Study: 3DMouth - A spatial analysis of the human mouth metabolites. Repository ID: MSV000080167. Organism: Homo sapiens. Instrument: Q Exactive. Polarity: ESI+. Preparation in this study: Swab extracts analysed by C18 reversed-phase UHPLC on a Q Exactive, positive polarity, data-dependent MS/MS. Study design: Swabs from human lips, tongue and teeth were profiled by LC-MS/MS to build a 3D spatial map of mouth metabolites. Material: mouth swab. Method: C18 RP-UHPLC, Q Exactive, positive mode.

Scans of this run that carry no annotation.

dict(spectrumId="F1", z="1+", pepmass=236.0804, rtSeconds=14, m_z=[83.050, 111.046, 124.047, 155.070, 163.028, 169.933, 173.083, 181.064, 183.912, 185.930, 193.100, 201.923, 203.938, 213.922, 214.085, 214.926, 217.110, 219.937, 231.933, 236.084], int=[5, 7, 4, 27, 11, 30, 7, 4, 20, 6, 6, 19, 18, 100, 10, 8, 5, 9, 18, 31])

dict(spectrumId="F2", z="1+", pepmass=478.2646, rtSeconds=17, m_z=[112.897, 114.895, 122.925, 180.904, 190.915, 191.043, 196.878, 201.937, 206.888, 207.014, 212.852, 223.950, 239.923, 242.930, 258.903, 274.878, 359.012], int=[18, 20, 100, 13, 19, 6, 26, 13, 3, 13, 16, 7, 3, 3, 16, 7, 8])

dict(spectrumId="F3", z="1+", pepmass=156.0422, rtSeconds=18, m_z=[83.061, 93.045, 95.061, 110.071, 111.055, 111.075, 130.063, 156.042], int=[4, 4, 7, 96, 4, 7, 12, 100])

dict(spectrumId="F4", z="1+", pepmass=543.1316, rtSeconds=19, m_z=[112.896, 114.893, 116.891, 122.925, 196.878, 201.933, 207.014, 212.852, 214.850, 218.860, 254.814, 256.812, 264.844, 266.842, 276.818, 292.792, 543.132], int=[100, 52, 6, 7, 10, 10, 4, 19, 4, 5, 3, 5, 7, 4, 4, 5, 40])

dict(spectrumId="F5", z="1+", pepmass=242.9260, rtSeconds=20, m_z=[106.951, 112.896, 114.092, 114.893, 116.891, 158.117, 185.960], int=[18, 27, 100, 13, 5, 23, 5])

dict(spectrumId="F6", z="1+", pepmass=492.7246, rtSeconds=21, m_z=[112.896, 114.893, 116.891, 122.925, 150.977, 166.951, 180.904, 190.912, 196.878, 201.937, 207.015, 212.852, 214.851, 218.863, 222.992, 234.835, 239.920, 256.813, 264.844, 266.842, 274.873, 276.818, 278.821, 292.797, 294.791], int=[100, 71, 5, 28, 6, 6, 3, 5, 18, 5, 4, 38, 10, 5, 4, 3, 3, 7, 5, 6, 3, 6, 4, 3, 6])

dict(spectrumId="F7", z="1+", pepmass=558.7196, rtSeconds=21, m_z=[112.896, 114.893, 116.892, 122.925, 166.950, 180.904, 196.878, 201.934, 207.014, 212.853, 214.851, 218.863, 222.988, 234.837, 239.924, 254.819, 255.898, 256.817, 264.844, 266.846, 276.818, 278.815, 286.852, 292.793, 294.794, 360.786], int=[100, 44, 4, 12, 14, 7, 14, 11, 5, 27, 7, 4, 7, 4, 5, 4, 3, 3, 9, 4, 7, 4, 3, 6, 4, 3])

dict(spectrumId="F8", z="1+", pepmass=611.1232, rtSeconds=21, m_z=[112.896, 114.893, 116.892, 122.925, 150.979, 166.951, 180.906, 196.878, 201.934, 207.017, 212.852, 214.850, 222.992, 231.043, 239.923, 254.819, 256.816, 264.843, 276.818, 283.024, 292.793, 294.794, 336.784, 355.075, 445.071, 527.158, 528.162, 543.133], int=[100, 43, 5, 12, 4, 16, 4, 16, 9, 6, 26, 6, 7, 9, 4, 4, 4, 6, 6, 5, 5, 4, 3, 6, 6, 26, 7, 10])

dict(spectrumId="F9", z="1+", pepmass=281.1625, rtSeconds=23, m_z=[112.896, 114.092, 114.893, 150.077, 158.117, 196.879, 207.014, 212.853, 245.186, 246.189], int=[19, 48, 7, 5, 14, 4, 5, 4, 100, 14])

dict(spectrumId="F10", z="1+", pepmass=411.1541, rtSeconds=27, m_z=[87.056, 112.896, 114.894, 133.061, 136.076, 196.880, 207.017, 207.113, 212.854, 231.062, 233.095, 239.052, 248.090, 251.107, 256.262, 279.102, 320.815, 384.820], int=[7, 42, 11, 50, 100, 26, 5, 5, 22, 6, 26, 6, 11, 22, 5, 19, 5, 5])

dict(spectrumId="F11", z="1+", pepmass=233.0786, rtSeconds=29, m_z=[85.029, 86.033, 96.923, 98.920, 111.046, 113.085, 113.965, 128.072, 129.056, 130.086, 131.976, 136.048, 155.070, 163.030, 171.067, 172.953, 173.081, 188.927, 190.965, 193.933, 194.942, 196.880, 207.054, 210.951, 211.941, 215.086, 217.107, 233.078], int=[100, 8, 11, 9, 12, 12, 11, 4, 6, 60, 4, 35, 13, 11, 11, 12, 37, 14, 6, 22, 4, 8, 18, 7, 36, 6, 16, 98])

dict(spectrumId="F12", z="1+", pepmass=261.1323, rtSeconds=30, m_z=[83.050, 85.030, 98.984, 100.077, 101.061, 111.046, 112.077, 112.896, 114.091, 114.894, 115.095, 127.076, 129.056, 132.103, 149.023, 155.070, 156.075, 158.118, 164.920, 164.932, 173.081, 199.991, 202.890, 209.807, 261.135], int=[11, 23, 22, 9, 3, 17, 3, 31, 70, 5, 4, 8, 4, 25, 19, 100, 12, 21, 3, 13, 30, 3, 3, 3, 94])

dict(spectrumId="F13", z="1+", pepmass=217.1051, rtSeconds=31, m_z=[83.050, 85.029, 85.065, 87.045, 89.060, 101.060, 111.044, 112.047, 114.092, 127.075, 129.055, 155.070, 156.074, 156.885, 159.065, 172.953, 173.081, 174.084, 190.964, 199.096, 217.105], int=[2, 7, 1, 1, 2, 2, 8, 1, 1, 1, 3, 15, 2, 1, 1, 2, 12, 1, 1, 2, 100])

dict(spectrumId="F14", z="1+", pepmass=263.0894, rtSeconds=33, m_z=[84.961, 96.923, 101.062, 112.896, 114.093, 114.129, 114.894, 122.926, 132.102, 155.071, 156.076, 164.932, 173.084, 196.879, 207.016, 245.105, 255.043, 263.089], int=[3, 6, 3, 100, 9, 4, 5, 4, 26, 6, 4, 5, 10, 17, 4, 4, 4, 55])

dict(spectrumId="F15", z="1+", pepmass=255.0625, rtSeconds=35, m_z=[89.055, 89.060, 94.066, 107.072, 112.896, 114.093, 114.895, 123.092, 129.054, 130.161, 133.087, 139.124, 148.113, 149.071, 150.075, 167.084, 175.124, 179.120, 180.906, 192.079, 193.098, 196.879, 209.105, 210.139, 211.145, 215.913, 239.151, 255.065], int=[5, 26, 4, 6, 54, 5, 19, 4, 4, 4, 5, 4, 6, 100, 8, 5, 7, 7, 4, 7, 34, 38, 5, 15, 5, 6, 6, 14])

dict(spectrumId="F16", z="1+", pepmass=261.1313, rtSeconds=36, m_z=[80.949, 83.050, 84.961, 86.098, 89.061, 98.985, 111.046, 112.077, 112.897, 114.093, 127.077, 129.056, 132.104, 136.077, 149.025, 155.070, 156.076, 158.118, 164.932, 173.081, 174.085, 197.130, 199.992, 217.108, 261.131], int=[1, 2, 1, 1, 1, 4, 4, 1, 2, 10, 1, 1, 3, 1, 3, 26, 1, 5, 1, 9, 1, 1, 1, 1, 100])

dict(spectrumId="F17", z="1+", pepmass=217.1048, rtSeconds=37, m_z=[83.050, 85.029, 89.060, 100.113, 101.060, 101.117, 111.044, 127.075, 129.055, 155.070, 156.074, 172.952, 173.081, 174.084, 190.964, 199.096, 217.105], int=[2, 1, 1, 1, 2, 1, 6, 1, 3, 12, 1, 2, 9, 1, 1, 1, 100])

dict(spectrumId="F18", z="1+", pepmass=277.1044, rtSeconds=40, m_z=[96.923, 100.112, 101.117, 149.023, 155.072, 173.082, 184.055, 186.052, 245.101], int=[3, 100, 7, 18, 3, 4, 8, 4, 3])

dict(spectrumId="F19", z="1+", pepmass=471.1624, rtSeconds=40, m_z=[393.455, 471.162], int=[1, 100])

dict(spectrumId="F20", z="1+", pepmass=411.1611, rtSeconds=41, m_z=[108.118, 136.077, 142.144, 251.105, 411.162], int=[2, 10, 3, 3, 100])

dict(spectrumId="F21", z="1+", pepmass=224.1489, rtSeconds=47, m_z=[87.045, 93.071, 101.061, 103.077, 114.091, 121.068, 121.077, 124.077, 132.960, 141.023, 149.071, 155.974, 156.984, 159.032, 165.056, 172.954, 174.995, 177.045, 177.959, 184.971, 185.012, 190.965, 192.077, 200.973, 203.023, 207.080, 209.106, 221.034], int=[12, 4, 5, 11, 32, 3, 14, 4, 9, 4, 49, 38, 13, 18, 5, 9, 8, 4, 22, 4, 30, 5, 42, 24, 100, 9, 18, 43])

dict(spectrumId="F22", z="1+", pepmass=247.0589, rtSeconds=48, m_z=[83.050, 84.961, 86.098, 111.045, 114.092, 115.095, 155.072, 158.119, 159.121, 181.019, 182.019, 192.912, 196.934, 201.124, 203.025, 215.092, 224.930, 225.045, 237.911, 247.059], int=[1, 2, 3, 3, 28, 18, 1, 4, 5, 3, 1, 1, 2, 1, 1, 1, 3, 1, 1, 100])

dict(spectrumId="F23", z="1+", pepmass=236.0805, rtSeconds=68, m_z=[87.045, 88.076, 89.061, 101.061, 111.046, 129.056, 149.061, 149.073, 155.070, 156.075, 163.030, 169.933, 173.081, 181.064, 183.912, 185.929, 193.100, 201.923, 203.938, 213.923, 214.089, 217.109, 219.936, 231.933, 236.080], int=[3, 46, 3, 8, 13, 7, 4, 20, 48, 4, 13, 31, 21, 5, 17, 5, 10, 20, 18, 100, 11, 5, 9, 16, 43])

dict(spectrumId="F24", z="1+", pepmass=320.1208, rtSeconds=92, m_z=[84.960, 110.072, 155.072, 173.082, 215.092, 232.072, 236.811, 261.133, 277.099, 299.094, 303.099, 303.145], int=[47, 53, 39, 36, 48, 48, 41, 39, 43, 100, 57, 47])

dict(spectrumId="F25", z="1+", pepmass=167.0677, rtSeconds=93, m_z=[80.946, 84.960, 102.971, 105.964, 115.971, 116.966, 120.981, 126.091, 127.076, 127.096, 139.982, 143.999, 144.961, 145.057, 149.071, 167.070], int=[3, 53, 13, 3, 3, 34, 8, 100, 13, 3, 25, 4, 6, 4, 4, 17])

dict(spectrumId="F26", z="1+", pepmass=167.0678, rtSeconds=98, m_z=[84.960, 102.971, 116.966, 120.981, 126.091, 127.075, 127.095, 139.982, 144.961, 167.068], int=[30, 6, 16, 4, 100, 9, 4, 12, 3, 14])

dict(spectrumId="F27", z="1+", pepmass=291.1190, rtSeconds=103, m_z=[81.979, 83.050, 84.961, 101.061, 111.045, 114.093, 129.056, 151.089, 155.072, 158.120, 159.122, 173.083, 193.141, 198.848, 273.135, 274.087, 275.087, 276.099, 291.119], int=[1, 2, 1, 1, 5, 2, 6, 2, 2, 2, 2, 2, 2, 2, 6, 20, 2, 1, 100])

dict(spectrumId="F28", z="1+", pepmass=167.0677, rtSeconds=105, m_z=[80.946, 84.960, 102.971, 105.963, 109.066, 111.045, 115.971, 116.968, 120.982, 122.062, 123.093, 124.077, 126.093, 127.077, 133.053, 139.982, 143.999, 144.037, 144.961, 146.059, 149.025, 149.071, 150.055, 167.070], int=[5, 100, 26, 7, 6, 4, 4, 61, 13, 6, 7, 6, 43, 4, 4, 44, 4, 8, 11, 30, 6, 9, 8, 10])

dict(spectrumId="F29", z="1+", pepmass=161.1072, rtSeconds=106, m_z=[80.946, 98.956, 114.128, 114.971, 115.970, 116.966, 137.987, 138.986, 139.982, 146.084, 161.107], int=[6, 2, 1, 2, 2, 18, 4, 5, 42, 3, 100])

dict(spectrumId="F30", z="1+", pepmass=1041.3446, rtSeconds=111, m_z=[151.036, 185.012, 225.006, 279.081, 295.047, 313.056, 314.062, 335.039, 336.047, 357.027, 359.042, 423.092, 424.097, 445.082, 446.084, 463.086, 464.099, 467.058, 485.078, 529.164, 551.139, 552.145, 573.121, 574.121, 701.167, 702.172, 807.240, 898.786], int=[10, 3, 3, 31, 39, 39, 4, 68, 9, 3, 5, 41, 5, 16, 4, 84, 14, 25, 13, 5, 89, 19, 89, 19, 100, 30, 10, 4])

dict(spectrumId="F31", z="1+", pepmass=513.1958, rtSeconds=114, m_z=[151.034, 173.018, 257.050, 257.099, 259.075, 279.081, 280.084], int=[19, 6, 14, 14, 4, 100, 13])

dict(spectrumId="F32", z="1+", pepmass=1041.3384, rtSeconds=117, m_z=[151.036, 279.081, 295.047, 313.057, 335.039, 336.045, 359.045, 423.091, 424.098, 445.074, 446.086, 463.085, 464.097, 467.058, 485.079, 529.166, 551.138, 552.155, 573.121, 574.125, 701.167, 702.172, 807.245, 808.240], int=[10, 34, 36, 36, 72, 5, 4, 38, 9, 23, 3, 93, 14, 20, 14, 9, 75, 14, 90, 20, 100, 31, 12, 5])

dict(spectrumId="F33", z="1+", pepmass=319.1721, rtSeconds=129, m_z=[303.095, 319.172], int=[1, 100])

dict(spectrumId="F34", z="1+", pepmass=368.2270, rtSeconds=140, m_z=[89.061, 111.044, 151.087, 155.070, 173.081, 199.099, 217.107, 218.111, 239.089, 240.095, 260.056, 261.133, 323.176, 347.133, 348.132], int=[4, 10, 15, 22, 25, 4, 100, 15, 43, 5, 5, 8, 7, 6, 9])

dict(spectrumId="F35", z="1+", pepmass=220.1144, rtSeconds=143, m_z=[83.050, 84.053, 85.065, 89.060, 90.063, 91.064, 101.060, 102.063, 103.064, 111.044, 112.047, 113.049, 127.075, 129.055, 129.080, 130.058, 131.059, 155.070, 156.073, 157.075, 158.078, 173.081, 174.084, 175.085, 176.088, 201.101, 220.114], int=[19, 8, 4, 8, 4, 4, 13, 6, 7, 57, 27, 25, 4, 22, 4, 10, 10, 46, 30, 97, 14, 19, 20, 100, 17, 12, 17])

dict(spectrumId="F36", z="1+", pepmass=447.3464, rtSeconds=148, m_z=[159.035, 182.190, 185.014, 273.068, 301.059, 302.067, 319.070], int=[3, 13, 3, 4, 100, 3, 31])

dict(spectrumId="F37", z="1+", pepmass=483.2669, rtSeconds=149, m_z=[83.086, 149.071, 167.081, 168.085, 249.159], int=[20, 13, 100, 10, 12])

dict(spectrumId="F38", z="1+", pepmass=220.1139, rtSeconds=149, m_z=[83.050, 84.053, 85.065, 89.060, 90.063, 91.064, 101.060, 102.063, 103.064, 111.044, 112.048, 113.049, 127.075, 129.055, 129.080, 130.058, 131.060, 155.070, 156.073, 157.075, 158.078, 173.081, 174.084, 175.086, 176.088, 201.101, 220.115], int=[18, 7, 3, 9, 4, 4, 12, 6, 7, 54, 25, 23, 4, 21, 3, 10, 10, 45, 29, 93, 14, 21, 21, 100, 16, 13, 20])

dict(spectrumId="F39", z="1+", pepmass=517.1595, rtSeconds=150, m_z=[273.064, 301.059, 302.062, 319.070, 320.073], int=[3, 100, 15, 34, 5])

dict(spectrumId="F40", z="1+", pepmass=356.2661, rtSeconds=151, m_z=[89.060, 103.076, 122.084, 123.092, 133.086, 147.101, 149.071, 149.107, 166.097, 167.118, 175.089, 177.112, 193.097, 209.141, 284.034, 302.044, 313.037, 315.181, 341.217, 356.263], int=[26, 46, 13, 13, 20, 20, 31, 12, 22, 100, 7, 7, 23, 4, 3, 8, 5, 7, 14, 13])

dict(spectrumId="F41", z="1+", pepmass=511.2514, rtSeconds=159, m_z=[511.251], int=[100])

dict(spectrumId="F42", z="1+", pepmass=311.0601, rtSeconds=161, m_z=[75.100, 85.065, 100.076, 103.076, 116.966, 130.982, 142.982, 156.997, 165.003, 181.062, 183.016, 187.008, 197.029, 201.024, 209.029, 223.043, 227.039, 248.139, 252.058, 253.019, 253.030, 253.055, 254.057, 255.056, 265.165, 266.169, 293.049, 311.060], int=[5, 5, 5, 5, 5, 3, 8, 5, 3, 5, 4, 16, 5, 10, 16, 4, 7, 5, 4, 3, 4, 100, 20, 6, 49, 12, 11, 14])

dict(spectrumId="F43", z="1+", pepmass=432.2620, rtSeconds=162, m_z=[83.050, 95.016, 103.076, 104.079, 109.032, 111.044, 121.032, 135.047, 147.047, 147.101, 155.070, 156.074, 173.081, 179.073, 191.073, 217.107, 235.099, 389.180, 397.225], int=[4, 9, 100, 6, 5, 9, 3, 11, 20, 24, 58, 4, 13, 10, 12, 9, 5, 4, 3])

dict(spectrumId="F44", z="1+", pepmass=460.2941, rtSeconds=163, m_z=[89.060, 95.016, 103.076, 104.079, 109.032, 121.032, 123.092, 135.047, 147.047, 147.101, 149.073, 165.058, 179.073, 191.073, 235.099, 246.022, 255.058, 273.064, 397.225, 415.236, 460.297], int=[4, 6, 100, 7, 4, 5, 16, 11, 24, 32, 3, 4, 12, 15, 8, 3, 3, 8, 7, 4, 5])

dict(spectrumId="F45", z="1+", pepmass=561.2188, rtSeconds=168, m_z=[89.060, 103.076, 107.071, 175.050, 193.061, 193.097, 219.076, 220.079, 237.087, 238.090, 281.113, 282.116], int=[26, 3, 47, 6, 6, 19, 100, 14, 54, 7, 38, 7])

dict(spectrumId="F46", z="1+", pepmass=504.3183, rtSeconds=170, m_z=[87.045, 89.060, 95.016, 103.076, 104.079, 121.032, 123.093, 133.087, 135.047, 147.047, 147.101, 148.107, 165.058, 179.073, 191.073, 235.099, 441.251, 504.320], int=[3, 7, 9, 100, 5, 5, 5, 4, 7, 28, 34, 3, 5, 9, 16, 13, 6, 7])

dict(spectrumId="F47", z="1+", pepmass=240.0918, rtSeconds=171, m_z=[89.060, 131.074, 158.154, 166.042, 167.028, 168.057, 184.052, 186.052, 186.068, 195.103, 240.092], int=[2, 2, 3, 3, 2, 44, 7, 2, 16, 3, 100])

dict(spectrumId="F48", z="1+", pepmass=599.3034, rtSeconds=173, m_z=[599.303], int=[100])

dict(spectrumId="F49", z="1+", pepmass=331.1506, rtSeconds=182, m_z=[163.028, 188.080, 232.069, 233.075, 255.055, 259.079, 273.064, 305.095], int=[18, 40, 100, 8, 15, 10, 26, 9])

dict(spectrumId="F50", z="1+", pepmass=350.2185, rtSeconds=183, m_z=[83.050, 89.060, 99.044, 101.060, 111.044, 112.048, 113.060, 127.075, 129.055, 137.060, 155.070, 156.074, 157.075, 173.081, 174.084, 217.107, 218.110, 261.133, 262.136, 305.159], int=[11, 9, 5, 5, 20, 4, 3, 6, 9, 3, 100, 34, 3, 45, 15, 22, 10, 11, 7, 4])

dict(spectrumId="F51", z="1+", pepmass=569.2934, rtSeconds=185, m_z=[569.293], int=[100])
